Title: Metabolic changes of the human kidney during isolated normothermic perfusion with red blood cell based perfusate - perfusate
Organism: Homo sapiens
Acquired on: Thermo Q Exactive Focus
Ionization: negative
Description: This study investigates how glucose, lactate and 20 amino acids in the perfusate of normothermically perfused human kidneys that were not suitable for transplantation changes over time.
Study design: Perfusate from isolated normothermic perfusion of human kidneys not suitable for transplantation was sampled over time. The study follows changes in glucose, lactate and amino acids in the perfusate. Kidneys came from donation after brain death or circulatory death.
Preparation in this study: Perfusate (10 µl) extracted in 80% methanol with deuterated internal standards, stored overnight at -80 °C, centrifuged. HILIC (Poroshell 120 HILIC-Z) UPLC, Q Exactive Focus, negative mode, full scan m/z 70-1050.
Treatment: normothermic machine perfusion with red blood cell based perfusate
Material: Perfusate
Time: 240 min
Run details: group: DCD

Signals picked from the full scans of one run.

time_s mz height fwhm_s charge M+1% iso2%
226 491.999 4.6e4 16 - - -
226 203.946 2.8e4 16 - - -
227 123.022 4.2e4 29 - - -
227 237.008 4.6e4 30 - - -
227 211.977 3.7e4 16 - - -
227 279.960 6.7e4 32 - - -
227 186.002 5.6e4 28 - - -
227 131.035 3.8e4 19 - - -
228 282.935 2.9e4 42 - - -
228 266.804 4.7e4 23 - - -
228 187.002 3.7e4 25 - - -
228 259.022 3.4e4 27 - - -
228 492.991 3.2e4 13 - - -
229 176.961 2.0e5 29 - - -
231 150.886 1.3e5 50 - - -
231 316.890 1.3e5 24 1 27 -
231 142.925 5.0e4 27 - - -
231 183.934 3.6e4 29 - - -
231 173.968 1.3e5 27 - - -
231 184.005 8.7e4 29 - - -
231 97.965 5.1e4 33 - - -
231 237.916 1.2e5 25 - - -
232 239.913 8.0e4 22 - - -
232 202.961 3.7e4 37 - - -
232 157.944 2.9e4 25 - - -
233 134.047 2.9e4 32 - - -
234 154.881 5.1e4 45 - - -
234 516.018 7.6e4 14 - - -
234 247.990 5.3e4 38 - - -
234 265.039 4.3e4 26 - - -
235 335.037 8.4e4 21 - - -
235 175.964 6.8e4 25 - - -
235 212.839 3.9e4 36 - - -
236 157.036 4.9e4 23 - - -
237 208.845 5.0e4 35 - - -
237 267.036 3.9e4 25 - - -
237 149.025 3.0e4 29 - - -
237 236.918 2.9e4 19 - - -
238 215.033 1.2e5 42 - - -
238 261.087 7.2e4 21 - - -
